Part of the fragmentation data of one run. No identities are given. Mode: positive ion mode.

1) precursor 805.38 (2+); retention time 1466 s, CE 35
{"mz": [1436.69,1435.77,1308.79,1307.79,976.51,796.72,787.72,719.15,718.50,702.13,701.49,617.83,489.36,303.23], "intensity": [133,202,500,999,132,587,268,303,459,338,655,143,200,499]}

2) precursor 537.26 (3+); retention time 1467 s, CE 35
{"mz": [756.60,755.97,674.57,618.60,617.94,561.55,552.83,263.00,235.11], "intensity": [41,73,999,48,240,41,63,60,48]}

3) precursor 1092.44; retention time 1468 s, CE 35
{"mz": [1075.56,1074.57,1057.51,1001.62,861.58,849.43,832.44,831.50,814.25,748.54,717.26,505.32,473.29,358.21], "intensity": [999,969,508,835,536,580,725,369,432,522,272,299,711,387]}

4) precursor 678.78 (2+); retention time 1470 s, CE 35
{"mz": [1113.49,1092.60,1021.50,999.40,884.40,861.48,748.39,669.86,661.15,591.27,588.42,546.76,473.32,358.30], "intensity": [124,835,563,124,126,776,999,178,175,152,265,423,219,140]}

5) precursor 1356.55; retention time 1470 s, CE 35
{"mz": [1339.76,1338.70,1321.62,1265.65,1113.55,1096.54,1095.41,1092.51,1078.40,1021.50,1004.52,999.41,748.37,473.35], "intensity": [422,999,172,285,314,169,171,258,192,162,153,246,217,187]}

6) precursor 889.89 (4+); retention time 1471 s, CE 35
{"mz": [1094.00,1049.93,994.93,971.53,950.99,942.20,927.19,918.55,874.57,857.30,820.73,805.39,787.76,513.46], "intensity": [74,106,90,150,118,92,159,252,360,999,611,77,757,86]}

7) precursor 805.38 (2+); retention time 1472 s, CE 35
{"mz": [1435.78,1308.79,1307.75,796.79,788.71,787.58,719.21,718.55,702.30,701.54,674.50,618.05,489.35,303.18], "intensity": [175,492,999,807,186,616,523,502,483,672,170,173,226,567]}

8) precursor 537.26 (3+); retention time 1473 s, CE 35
{"mz": [756.15,674.63,618.05,263.05,235.13], "intensity": [100,999,299,63,50]}

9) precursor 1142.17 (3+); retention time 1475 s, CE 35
{"mz": [1457.42,1456.68,1390.47,1389.73,1346.37,1318.44,1317.69,1311.39,1310.72,1050.04,1049.38,805.45,514.44,513.43], "intensity": [658,278,164,85,88,305,205,768,356,999,90,85,81,482]}

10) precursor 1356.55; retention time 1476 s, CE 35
{"mz": [1339.70,1338.76,1265.63,1113.46,1096.42,1095.41,1092.61,1078.38,1021.49,999.35,981.41,861.49,748.36,473.26], "intensity": [418,999,335,297,210,173,281,140,164,194,139,145,216,212]}

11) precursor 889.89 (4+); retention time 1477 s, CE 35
{"mz": [1049.97,994.90,971.82,971.05,951.16,927.21,918.69,918.06,874.49,857.34,820.76,805.48,787.77,513.43], "intensity": [94,96,95,125,93,159,216,83,376,999,688,103,844,106]}

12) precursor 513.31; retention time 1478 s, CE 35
{"mz": [496.39,495.39,479.34,478.51,453.42,356.23,339.29,338.33,326.37,311.20,268.14,255.17,175.13,155.04], "intensity": [999,554,197,94,301,140,389,77,84,380,349,84,305,95]}

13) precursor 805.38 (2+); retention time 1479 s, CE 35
{"mz": [1435.77,1308.77,1307.68,796.74,787.54,786.70,718.76,701.73,692.78,674.69,618.05,509.40,489.30,303.19], "intensity": [161,438,999,569,898,234,725,922,150,201,182,155,209,501]}

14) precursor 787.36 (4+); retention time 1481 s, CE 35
{"mz": [1204.88,1055.33,1054.49,975.14,974.49,951.02,927.52,898.08,879.35,874.66,770.41,769.39,514.42,513.39], "intensity": [87,204,142,81,201,116,127,115,339,999,75,111,90,417]}

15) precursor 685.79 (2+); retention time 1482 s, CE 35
{"mz": [1127.49,1106.64,1035.70,1013.31,875.67,861.58,762.47,748.42,676.99,588.40,553.88,518.39,473.32,358.29], "intensity": [255,711,698,213,639,298,999,502,415,357,524,255,314,220]}

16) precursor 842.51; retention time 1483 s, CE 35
{"mz": [825.61,824.64,812.61,798.57,780.60,571.56,553.38,535.32,513.40,472.45,454.38,436.23,272.17,255.23], "intensity": [169,999,169,705,103,111,231,259,113,123,173,415,160,114]}

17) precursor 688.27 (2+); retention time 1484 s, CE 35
{"mz": [1112.67,1111.98,1111.32,1040.64,880.72,861.56,767.51,750.43,748.50,678.76,670.43,633.48,588.46,556.14], "intensity": [536,418,614,688,514,422,606,385,423,983,999,538,555,395]}

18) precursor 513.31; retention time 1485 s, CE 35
{"mz": [496.40,495.40,479.50,478.52,453.31,356.29,339.22,338.33,326.22,311.21,268.12,255.17,175.07,155.10], "intensity": [999,508,219,80,290,111,400,75,76,333,353,66,320,89]}

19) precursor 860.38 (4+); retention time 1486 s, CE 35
{"mz": [1061.83,1054.59,979.26,976.46,955.51,931.80,902.95,883.70,879.13,805.42,791.24,786.80,513.38], "intensity": [74,129,88,48,131,194,98,74,233,62,999,62,108]}

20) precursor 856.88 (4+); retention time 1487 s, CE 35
{"mz": [1054.83,1049.90,974.50,971.88,950.85,927.12,898.11,879.07,874.46,805.43,787.78,787.14,783.31,513.43], "intensity": [54,130,94,42,155,213,138,79,196,67,999,68,66,101]}

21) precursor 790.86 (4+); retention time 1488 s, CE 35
{"mz": [1212.36,1140.90,1062.27,1061.54,979.28,955.62,931.90,902.93,883.85,879.21,873.48,741.77,514.45,513.40], "intensity": [64,73,176,165,279,100,195,169,399,999,71,58,78,429]}

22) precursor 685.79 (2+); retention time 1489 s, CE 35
{"mz": [1106.57,1035.61,1013.30,875.62,861.52,762.54,748.40,676.98,668.39,588.37,553.89,518.22,473.38,358.36], "intensity": [957,730,273,515,256,999,285,372,220,319,579,321,314,236]}

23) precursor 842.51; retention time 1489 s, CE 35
{"mz": [825.74,824.65,823.62,812.68,798.60,780.64,571.45,553.36,535.25,472.39,454.27,436.17,272.28,255.17], "intensity": [190,999,83,155,731,102,136,246,300,116,199,406,141,146]}

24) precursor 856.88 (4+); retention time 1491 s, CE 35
{"mz": [1054.90,1050.00,974.82,950.95,927.20,898.23,879.16,874.59,805.46,787.86,787.20,783.36,513.46], "intensity": [52,139,61,153,226,115,76,175,64,999,48,66,93]}

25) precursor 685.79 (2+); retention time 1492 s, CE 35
{"mz": [1106.57,1035.63,875.58,861.53,762.40,748.41,677.11,667.74,604.38,588.43,553.90,518.30,473.33,358.27], "intensity": [947,616,540,354,999,537,166,238,200,298,348,256,283,164]}

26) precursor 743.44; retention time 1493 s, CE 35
{"mz": [726.62,725.58,724.55,713.51,699.56,681.58,664.59,472.30,454.25,436.21,337.10,320.19,272.25,255.20], "intensity": [146,999,72,100,574,70,71,74,128,166,150,191,123,247]}

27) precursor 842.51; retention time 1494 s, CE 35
{"mz": [825.67,824.65,823.91,812.62,798.54,780.62,571.46,553.45,535.29,472.35,454.26,436.17,272.15,255.18], "intensity": [203,999,125,194,736,107,139,212,265,104,212,477,152,145]}

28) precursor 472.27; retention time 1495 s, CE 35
{"mz": [455.32,454.38,357.27,272.23,255.17,244.16,226.19,209.10,175.19], "intensity": [157,104,261,82,205,999,227,44,43]}

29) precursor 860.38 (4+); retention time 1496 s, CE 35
{"mz": [1061.90,1054.86,1054.25,979.30,976.51,955.64,931.90,902.91,883.86,879.28,805.37,791.37,786.86,513.40], "intensity": [55,105,42,80,42,133,211,121,80,220,59,999,55,94]}

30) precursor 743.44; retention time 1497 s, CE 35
{"mz": [726.61,725.60,724.92,713.59,708.51,699.51,664.51,472.31,454.31,436.28,337.12,320.16,272.31,255.17], "intensity": [135,999,142,87,63,516,75,82,127,159,159,194,141,227]}

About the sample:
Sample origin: Homo sapiens
Acquired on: Thermo LTQ XL
Study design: In-gel proteomic characterization of pooled exercise-induced sweat to deepen coverage of the sweat protein content. Pooled sweat was separated on two SDS-PAGE gels with different loading (peptide-based vs protein-based), and gel slices were analysed.
Material: sweat
Method: gel loaded with 2ug_Protein
Treatment: exercise on treadmill
Fraction: gel slice J
Run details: chromatography: Reversed phase; Easy-Spray PepMap 50µm x 150µm, 100Å, 2µm
Project: The in-gel proteomic characterization of exercise-induced sweat - (part III)
Accession: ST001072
